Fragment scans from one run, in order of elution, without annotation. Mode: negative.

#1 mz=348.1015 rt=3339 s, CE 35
Product m/z,Intensity
207.041,100
304.084,81

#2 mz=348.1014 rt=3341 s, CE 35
Product m/z,Intensity
207.083,100
304.080,85

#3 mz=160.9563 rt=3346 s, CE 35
Product m/z,Intensity
124.939,100

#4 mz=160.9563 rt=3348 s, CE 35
Product m/z,Intensity
125.010,100

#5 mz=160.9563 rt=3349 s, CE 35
Product m/z,Intensity
124.929,100

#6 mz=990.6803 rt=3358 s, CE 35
Product m/z,Intensity
605.326,28
630.003,30
658.667,30
659.376,17
677.506,28
747.157,21
954.499,53
970.629,43
972.252,100

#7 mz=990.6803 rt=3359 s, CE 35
Product m/z,Intensity
456.703,25
597.199,23
660.351,70
661.269,100
681.082,29
831.388,26
870.990,44
945.993,26
953.993,46
954.735,40
955.597,49
971.872,92
972.754,23
973.746,20

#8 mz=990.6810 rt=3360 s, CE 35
Product m/z,Intensity
660.165,42
789.496,28
955.191,44
970.879,48
971.862,100

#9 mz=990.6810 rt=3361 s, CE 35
Product m/z,Intensity
493.393,51
659.682,26
661.395,100
733.833,15
861.606,15
927.239,34
930.320,51
933.374,25
934.587,23
953.030,24
953.689,20
954.461,21
971.396,69
974.757,18

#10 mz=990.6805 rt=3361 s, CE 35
Product m/z,Intensity
660.479,22
806.333,39
902.048,40
905.215,36
929.367,42
946.869,100
954.223,32

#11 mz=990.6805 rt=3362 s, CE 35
Product m/z,Intensity
398.419,11
661.212,100
661.915,24
759.294,32
760.078,34
763.553,12
832.416,19
860.138,12
887.582,18
934.169,13
937.540,50
955.523,59
971.789,70
973.662,43

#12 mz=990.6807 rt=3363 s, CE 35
Product m/z,Intensity
604.660,41
633.369,30
659.816,53
660.516,18
777.614,24
805.360,51
888.341,24
951.841,41
954.324,73
970.427,100
971.747,75
972.647,22
974.772,32

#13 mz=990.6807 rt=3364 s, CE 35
Product m/z,Intensity
525.881,31
583.302,13
596.217,15
606.318,12
660.133,31
661.315,37
713.558,12
760.311,16
786.876,13
889.555,12
953.769,11
971.816,100
972.924,12
974.401,21

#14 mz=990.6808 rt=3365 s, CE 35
Product m/z,Intensity
609.215,26
659.846,100
676.495,25
730.666,69
805.251,25
860.032,23
928.426,30
970.492,43
971.666,26
972.638,18

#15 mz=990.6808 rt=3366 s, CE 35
Product m/z,Intensity
657.731,26
661.208,100
739.914,25
748.927,20
788.276,18
839.755,13
859.816,28
931.563,22
947.588,21
952.150,13
955.070,34
971.642,40
972.341,20
973.635,14

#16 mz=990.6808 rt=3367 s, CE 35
Product m/z,Intensity
659.088,32
660.479,22
759.414,27
793.923,40
804.534,32
805.431,60
898.130,50
902.837,100
933.050,40
938.967,32
954.304,27
970.687,37
972.933,53

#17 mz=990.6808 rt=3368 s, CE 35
Product m/z,Intensity
604.796,20
607.311,16
625.438,28
660.029,25
661.254,100
759.779,79
859.986,74
886.121,24
933.486,18
953.444,65
954.613,37
960.318,19
971.871,92
974.674,55

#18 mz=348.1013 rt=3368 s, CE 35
Product m/z,Intensity
207.067,100
304.052,81

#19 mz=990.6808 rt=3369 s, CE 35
Product m/z,Intensity
547.911,38
605.394,63
621.120,26
630.063,36
659.180,31
732.178,73
859.754,56
916.861,100
931.817,36
933.263,26
972.623,38

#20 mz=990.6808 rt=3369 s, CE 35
Product m/z,Intensity
293.292,19
548.182,29
604.025,14
622.803,18
661.112,79
761.547,13
778.007,16
859.954,23
862.096,14
893.755,20
953.364,25
955.382,22
971.895,100
974.701,13

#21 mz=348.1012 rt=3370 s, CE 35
Product m/z,Intensity
207.054,100
304.031,81

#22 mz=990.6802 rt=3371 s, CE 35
Product m/z,Intensity
640.189,70
658.882,33
660.372,97
661.654,100
681.747,27
874.377,27
886.854,89
914.230,36
919.217,31
932.287,56
958.314,75
963.500,22
970.239,47
972.250,34

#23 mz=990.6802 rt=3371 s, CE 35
Product m/z,Intensity
621.301,33
660.215,31
661.201,100
759.972,41
787.712,29
793.615,36
803.172,33
809.133,16
843.558,29
859.829,46
889.751,31
901.046,35
971.707,88
972.409,22

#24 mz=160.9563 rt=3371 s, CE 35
Product m/z,Intensity
124.964,100

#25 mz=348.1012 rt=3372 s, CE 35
Product m/z,Intensity
207.079,100
304.124,81

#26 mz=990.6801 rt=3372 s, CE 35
Product m/z,Intensity
403.131,59
613.054,68
659.046,53
660.323,50
933.500,65
954.976,50
964.596,41
970.545,100
971.733,73

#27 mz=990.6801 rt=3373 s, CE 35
Product m/z,Intensity
318.855,14
660.389,14
661.388,58
720.426,13
759.818,42
829.252,17
859.807,44
933.107,15
935.218,19
937.913,39
947.271,23
954.434,24
971.784,100
974.450,16

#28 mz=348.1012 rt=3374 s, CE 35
Product m/z,Intensity
207.094,100
304.071,83

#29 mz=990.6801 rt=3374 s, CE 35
Product m/z,Intensity
446.405,29
660.421,100
736.651,29
739.388,18
806.619,18
807.797,18
932.280,22
953.925,25
955.056,31
956.807,45

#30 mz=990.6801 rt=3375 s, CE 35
Product m/z,Intensity
661.386,68
760.136,33
769.440,33
805.689,39
807.635,70
859.392,29
859.998,64
906.745,35
930.465,33
933.465,100
953.985,55
970.843,37
971.626,35
973.519,84

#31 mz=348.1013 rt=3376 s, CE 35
Product m/z,Intensity
207.090,100
304.061,80

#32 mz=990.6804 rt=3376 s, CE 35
Product m/z,Intensity
660.386,59
739.808,33
759.944,35
805.883,47
859.774,41
928.651,48
954.294,84
971.844,100
973.766,26

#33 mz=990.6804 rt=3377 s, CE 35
Product m/z,Intensity
330.128,17
661.364,100
805.501,11
806.385,32
830.123,11
859.543,11
860.182,20
879.726,13
885.733,17
947.082,20
953.562,17
955.253,9
971.558,67
973.213,17

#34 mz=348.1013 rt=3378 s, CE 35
Product m/z,Intensity
207.067,100
304.091,82

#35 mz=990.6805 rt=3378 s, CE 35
Product m/z,Intensity
629.701,28
659.430,38
708.430,30
805.592,26
859.945,35
900.815,43
938.635,57
954.715,30
970.662,100

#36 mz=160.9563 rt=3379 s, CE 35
Product m/z,Intensity
125.009,100

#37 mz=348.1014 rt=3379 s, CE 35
Product m/z,Intensity
207.080,100
304.070,79

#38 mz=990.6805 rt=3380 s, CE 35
Product m/z,Intensity
419.938,16
530.271,12
608.055,16
660.501,18
741.072,26
759.712,42
859.774,15
861.779,22
908.907,23
933.391,14
935.779,16
955.740,81
971.428,100
974.142,34

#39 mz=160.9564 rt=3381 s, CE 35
Product m/z,Intensity
124.930,100

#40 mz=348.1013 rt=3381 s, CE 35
Product m/z,Intensity
207.094,100
304.027,79

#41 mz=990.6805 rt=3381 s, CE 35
Product m/z,Intensity
461.343,25
568.960,21
660.347,100
735.032,16
738.419,23
844.201,30
860.020,28
862.527,47
928.248,18
933.244,23
954.443,51
970.144,25
971.980,59
972.809,63

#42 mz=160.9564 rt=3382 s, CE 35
Product m/z,Intensity
124.963,100

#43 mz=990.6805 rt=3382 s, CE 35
Product m/z,Intensity
531.229,27
660.255,22
661.285,100
711.938,45
737.457,27
860.057,50
901.250,21
902.387,30
953.720,19
956.024,24
971.698,63
972.425,32
973.228,53
974.410,51

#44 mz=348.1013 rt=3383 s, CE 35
Product m/z,Intensity
207.086,100
304.050,79

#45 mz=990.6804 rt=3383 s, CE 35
Product m/z,Intensity
733.663,90
736.378,45
757.629,31
792.344,67
810.679,93
916.578,31
947.660,42
952.752,52
970.484,100
971.834,90
975.659,27

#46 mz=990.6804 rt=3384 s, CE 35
Product m/z,Intensity
627.417,11
661.169,100
803.682,10
859.950,44
861.017,11
903.653,18
919.703,14
933.199,12
939.466,12
951.843,9
954.417,64
970.687,11
971.789,41
975.642,19

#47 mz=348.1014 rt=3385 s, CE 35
Product m/z,Intensity
207.022,100
304.064,80

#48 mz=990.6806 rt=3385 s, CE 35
Product m/z,Intensity
628.289,9
758.504,25
779.858,17
909.779,19
946.370,24
953.653,13
954.620,21
970.920,22
971.963,100

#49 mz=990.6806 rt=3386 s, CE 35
Product m/z,Intensity
531.014,24
661.310,41
691.379,17
707.422,14
760.297,18
806.711,15
807.760,17
859.986,65
897.303,10
955.544,36
971.859,100
972.529,19
973.266,74
974.509,15

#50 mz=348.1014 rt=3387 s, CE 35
Product m/z,Intensity
207.087,100
304.064,82

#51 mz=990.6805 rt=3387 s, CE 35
Product m/z,Intensity
604.454,25
634.072,95
659.558,25
660.390,20
759.888,74
805.660,53
932.376,28
954.444,31
955.269,50
971.532,66
974.188,100

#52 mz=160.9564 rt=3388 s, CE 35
Product m/z,Intensity
125.023,100

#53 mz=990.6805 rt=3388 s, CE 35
Product m/z,Intensity
535.636,11
559.519,12
660.024,15
661.155,100
807.892,10
859.906,20
932.945,14
952.247,10
953.554,15
954.211,11
955.253,78
956.056,13
971.698,37
974.580,17

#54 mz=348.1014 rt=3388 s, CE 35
Product m/z,Intensity
207.076,100
304.065,81

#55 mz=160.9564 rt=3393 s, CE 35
Product m/z,Intensity
125.037,100

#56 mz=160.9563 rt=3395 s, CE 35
Product m/z,Intensity
124.940,100

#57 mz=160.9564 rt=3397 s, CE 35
Product m/z,Intensity
125.028,100

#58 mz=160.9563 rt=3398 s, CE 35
Product m/z,Intensity
124.971,100

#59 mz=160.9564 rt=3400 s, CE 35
Product m/z,Intensity
124.964,100

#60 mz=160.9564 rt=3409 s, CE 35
Product m/z,Intensity
125.038,100

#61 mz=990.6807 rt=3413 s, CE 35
Product m/z,Intensity
739.205,20
745.153,39
759.896,58
780.157,31
786.683,33
832.874,31
855.155,16
859.726,42
879.751,27
917.271,20
923.164,43
939.692,28
953.635,31
972.048,100

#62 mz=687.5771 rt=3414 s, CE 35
Product m/z,Intensity
641.521,100
671.584,4

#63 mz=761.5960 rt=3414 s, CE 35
Product m/z,Intensity
329.114,14
427.116,9
519.240,8
624.585,11
625.617,19
676.562,39
692.914,45
714.053,58
714.883,26
715.529,100
716.674,13
717.551,11
737.642,10
744.696,11

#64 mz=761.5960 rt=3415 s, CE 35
Product m/z,Intensity
546.595,18
596.271,42
609.767,18
610.520,30
625.782,22
658.614,17
677.426,33
678.444,24
693.491,35
694.237,57
706.669,20
716.258,100
743.549,30
744.488,18

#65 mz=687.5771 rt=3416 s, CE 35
Product m/z,Intensity
641.565,100
671.543,1

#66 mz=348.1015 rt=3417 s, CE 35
Product m/z,Intensity
207.051,100
290.848,3
304.044,82

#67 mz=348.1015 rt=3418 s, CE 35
Product m/z,Intensity
207.083,100
291.028,1
304.083,87

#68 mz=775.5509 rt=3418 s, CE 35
Product m/z,Intensity
683.642,2
729.477,100

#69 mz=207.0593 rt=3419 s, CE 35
Product m/z,Intensity
72.017,3
73.991,42
83.971,3
162.999,17
173.110,100
189.113,9

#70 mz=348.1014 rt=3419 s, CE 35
Product m/z,Intensity
207.054,100
304.125,86

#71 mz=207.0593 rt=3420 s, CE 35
Product m/z,Intensity
71.951,1
73.986,32
84.063,3
162.954,19
164.203,2
173.106,100
180.195,1
189.186,6

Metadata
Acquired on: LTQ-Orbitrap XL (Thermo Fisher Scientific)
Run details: a blank or control run
Data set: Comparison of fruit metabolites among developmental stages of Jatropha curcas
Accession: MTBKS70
